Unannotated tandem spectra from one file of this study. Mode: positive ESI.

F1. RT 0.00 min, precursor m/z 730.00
| m/z | rel. int. |
|---|---|
| 217.0005 | 8 |
| 226.0289 | 28 |
| 244.0589 | 71 |
| 245.0071 | 5 |
| 340.0357 | 18 |
| 360.0869 | 5 |
| 391.1154 | 6 |
| 459.0291 | 21 |
| 470.1162 | 9 |
| 487.0101 | 23 |
| 488.1057 | 100 |
| 712.1133 | 7 |

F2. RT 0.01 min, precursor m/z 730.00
| m/z | rel. int. |
|---|---|
| 217.0005 | 8 |
| 226.0289 | 28 |
| 244.0589 | 71 |
| 245.0071 | 5 |
| 340.0357 | 18 |
| 360.0869 | 5 |
| 391.1154 | 6 |
| 459.0291 | 21 |
| 470.1162 | 9 |
| 487.0101 | 23 |
| 488.1057 | 100 |
| 712.1134 | 7 |

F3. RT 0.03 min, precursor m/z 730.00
| m/z | rel. int. |
|---|---|
| 216.9999 | 8 |
| 226.0322 | 28 |
| 244.0604 | 71 |
| 245.0032 | 5 |
| 340.0364 | 19 |
| 360.0894 | 5 |
| 391.1166 | 6 |
| 459.0392 | 21 |
| 470.1172 | 8 |
| 487.0110 | 23 |
| 488.1060 | 100 |
| 712.1177 | 7 |

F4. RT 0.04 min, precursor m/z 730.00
| m/z | rel. int. |
|---|---|
| 216.9999 | 8 |
| 226.0322 | 28 |
| 244.0603 | 71 |
| 245.0030 | 5 |
| 340.0364 | 19 |
| 360.0893 | 5 |
| 391.1167 | 6 |
| 459.0392 | 21 |
| 470.1172 | 8 |
| 487.0109 | 23 |
| 488.1060 | 100 |
| 712.1179 | 7 |

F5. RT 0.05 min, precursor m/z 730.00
| m/z | rel. int. |
|---|---|
| 216.9998 | 8 |
| 226.0322 | 28 |
| 244.0603 | 71 |
| 245.0030 | 5 |
| 340.0367 | 19 |
| 360.0892 | 5 |
| 391.1173 | 6 |
| 459.0394 | 21 |
| 470.1173 | 8 |
| 487.0108 | 23 |
| 488.1060 | 100 |
| 712.1178 | 7 |

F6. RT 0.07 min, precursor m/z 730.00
| m/z | rel. int. |
|---|---|
| 216.9998 | 8 |
| 226.0321 | 28 |
| 244.0603 | 71 |
| 245.0030 | 5 |
| 340.0367 | 19 |
| 360.0892 | 5 |
| 391.1172 | 6 |
| 459.0395 | 21 |
| 470.1174 | 8 |
| 487.0107 | 23 |
| 488.1059 | 100 |
| 712.1178 | 7 |

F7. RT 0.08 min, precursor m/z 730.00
| m/z | rel. int. |
|---|---|
| 217.0076 | 8 |
| 226.0433 | 28 |
| 244.0665 | 72 |
| 245.0043 | 5 |
| 340.0418 | 20 |
| 360.1009 | 5 |
| 391.1261 | 7 |
| 459.0457 | 22 |
| 470.1158 | 8 |
| 487.0225 | 22 |
| 488.1039 | 100 |
| 712.1288 | 6 |

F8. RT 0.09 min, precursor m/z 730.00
| m/z | rel. int. |
|---|---|
| 217.0080 | 8 |
| 226.0422 | 28 |
| 244.0650 | 72 |
| 245.0042 | 5 |
| 340.0429 | 20 |
| 360.1009 | 5 |
| 391.1248 | 7 |
| 459.0423 | 21 |
| 470.1147 | 8 |
| 487.0206 | 22 |
| 488.1035 | 100 |
| 712.1289 | 6 |

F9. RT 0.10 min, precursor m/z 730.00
| m/z | rel. int. |
|---|---|
| 217.0057 | 8 |
| 226.0389 | 28 |
| 244.0625 | 71 |
| 245.0016 | 5 |
| 340.0428 | 20 |
| 360.1016 | 5 |
| 391.1232 | 6 |
| 459.0381 | 21 |
| 470.1084 | 8 |
| 487.0197 | 22 |
| 488.1034 | 100 |
| 712.1306 | 6 |

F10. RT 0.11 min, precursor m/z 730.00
| m/z | rel. int. |
|---|---|
| 217.0039 | 8 |
| 226.0381 | 28 |
| 244.0627 | 71 |
| 245.0016 | 5 |
| 340.0476 | 19 |
| 360.1033 | 5 |
| 391.1246 | 6 |
| 459.0391 | 21 |
| 470.1064 | 8 |
| 487.0192 | 21 |
| 488.1039 | 100 |
| 712.1320 | 6 |

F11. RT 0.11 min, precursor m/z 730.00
| m/z | rel. int. |
|---|---|
| 217.0041 | 8 |
| 226.0381 | 28 |
| 244.0618 | 71 |
| 245.0000 | 5 |
| 340.0464 | 19 |
| 360.1031 | 5 |
| 391.1268 | 6 |
| 459.0376 | 21 |
| 470.1026 | 8 |
| 487.0198 | 21 |
| 488.1045 | 100 |
| 712.1316 | 7 |

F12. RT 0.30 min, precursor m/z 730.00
| m/z | rel. int. |
|---|---|
| 217.0055 | 8 |
| 226.0385 | 28 |
| 244.0645 | 72 |
| 245.0110 | 5 |
| 340.0452 | 19 |
| 360.0703 | 5 |
| 391.1181 | 6 |
| 459.0469 | 22 |
| 470.1050 | 8 |
| 487.0253 | 22 |
| 488.1084 | 100 |
| 686.1641 | 4 |
| 712.1229 | 7 |

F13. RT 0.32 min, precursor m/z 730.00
| m/z | rel. int. |
|---|---|
| 217.0055 | 8 |
| 226.0385 | 28 |
| 244.0645 | 72 |
| 245.0110 | 5 |
| 340.0452 | 19 |
| 360.0703 | 5 |
| 391.1181 | 6 |
| 459.0469 | 22 |
| 470.1050 | 8 |
| 487.0253 | 22 |
| 488.1084 | 100 |
| 686.1641 | 4 |
| 712.1229 | 7 |

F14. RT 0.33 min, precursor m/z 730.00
| m/z | rel. int. |
|---|---|
| 217.0055 | 8 |
| 226.0385 | 28 |
| 244.0645 | 72 |
| 245.0110 | 5 |
| 340.0452 | 19 |
| 360.0703 | 5 |
| 391.1181 | 6 |
| 459.0469 | 22 |
| 470.1050 | 8 |
| 487.0253 | 22 |
| 488.1084 | 100 |
| 686.1641 | 4 |
| 712.1229 | 7 |

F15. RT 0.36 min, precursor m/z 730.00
| m/z | rel. int. |
|---|---|
| 217.0220 | 8 |
| 226.0453 | 28 |
| 244.0718 | 72 |
| 245.0224 | 5 |
| 340.0443 | 20 |
| 360.1170 | 5 |
| 391.1380 | 7 |
| 459.0551 | 22 |
| 470.1232 | 8 |
| 487.0416 | 22 |
| 488.1236 | 100 |
| 686.1878 | 4 |
| 712.1484 | 6 |

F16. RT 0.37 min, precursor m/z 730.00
| m/z | rel. int. |
|---|---|
| 217.0220 | 8 |
| 226.0453 | 28 |
| 244.0718 | 72 |
| 245.0224 | 5 |
| 340.0443 | 20 |
| 360.1170 | 5 |
| 391.1380 | 7 |
| 459.0551 | 22 |
| 470.1232 | 8 |
| 487.0416 | 22 |
| 488.1236 | 100 |
| 686.1878 | 4 |
| 712.1484 | 6 |

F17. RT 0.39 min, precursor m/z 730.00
| m/z | rel. int. |
|---|---|
| 217.0276 | 8 |
| 226.0500 | 28 |
| 244.0764 | 73 |
| 245.0221 | 5 |
| 340.0496 | 20 |
| 360.1204 | 5 |
| 391.1440 | 7 |
| 459.0419 | 21 |
| 470.1304 | 8 |
| 487.0527 | 22 |
| 488.1292 | 100 |
| 686.1918 | 4 |
| 712.1444 | 6 |

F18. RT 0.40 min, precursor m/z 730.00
| m/z | rel. int. |
|---|---|
| 217.0324 | 8 |
| 226.0562 | 28 |
| 244.0855 | 73 |
| 245.0260 | 5 |
| 340.0588 | 20 |
| 360.1266 | 5 |
| 391.1495 | 7 |
| 459.0731 | 22 |
| 470.1399 | 8 |
| 487.0595 | 22 |
| 488.1360 | 100 |
| 686.1987 | 4 |
| 712.1564 | 7 |

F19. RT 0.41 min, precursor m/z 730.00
| m/z | rel. int. |
|---|---|
| 217.0324 | 8 |
| 226.0562 | 28 |
| 244.0855 | 73 |
| 245.0260 | 5 |
| 340.0588 | 20 |
| 360.1266 | 5 |
| 391.1495 | 7 |
| 459.0731 | 22 |
| 470.1399 | 8 |
| 487.0595 | 22 |
| 488.1360 | 100 |
| 686.1987 | 4 |
| 712.1565 | 7 |

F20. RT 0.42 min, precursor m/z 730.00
| m/z | rel. int. |
|---|---|
| 217.0346 | 9 |
| 226.0551 | 28 |
| 244.0888 | 74 |
| 245.0257 | 5 |
| 340.0624 | 21 |
| 360.1292 | 5 |
| 391.1495 | 7 |
| 459.0725 | 22 |
| 470.1391 | 7 |
| 487.0607 | 21 |
| 488.1373 | 100 |
| 686.1968 | 4 |
| 712.1514 | 6 |

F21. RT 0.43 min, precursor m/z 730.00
| m/z | rel. int. |
|---|---|
| 217.0349 | 9 |
| 226.0548 | 28 |
| 244.0886 | 74 |
| 245.0255 | 5 |
| 340.0625 | 21 |
| 360.1278 | 5 |
| 391.1494 | 7 |
| 459.0722 | 22 |
| 470.1378 | 7 |
| 487.0603 | 22 |
| 488.1371 | 100 |
| 686.1989 | 4 |
| 712.1500 | 7 |

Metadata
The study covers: Serratia, Stenotrophomonas, Pantoea, Xenorhabdus
Mass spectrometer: LTQ Velos
Material: bacterial culture extract
Project: desferrioxamine of bacteria from insects feed in cycads
Tags: bacteria endosimbiont, insect, cycad, siderophore, desferrioxamine
Repository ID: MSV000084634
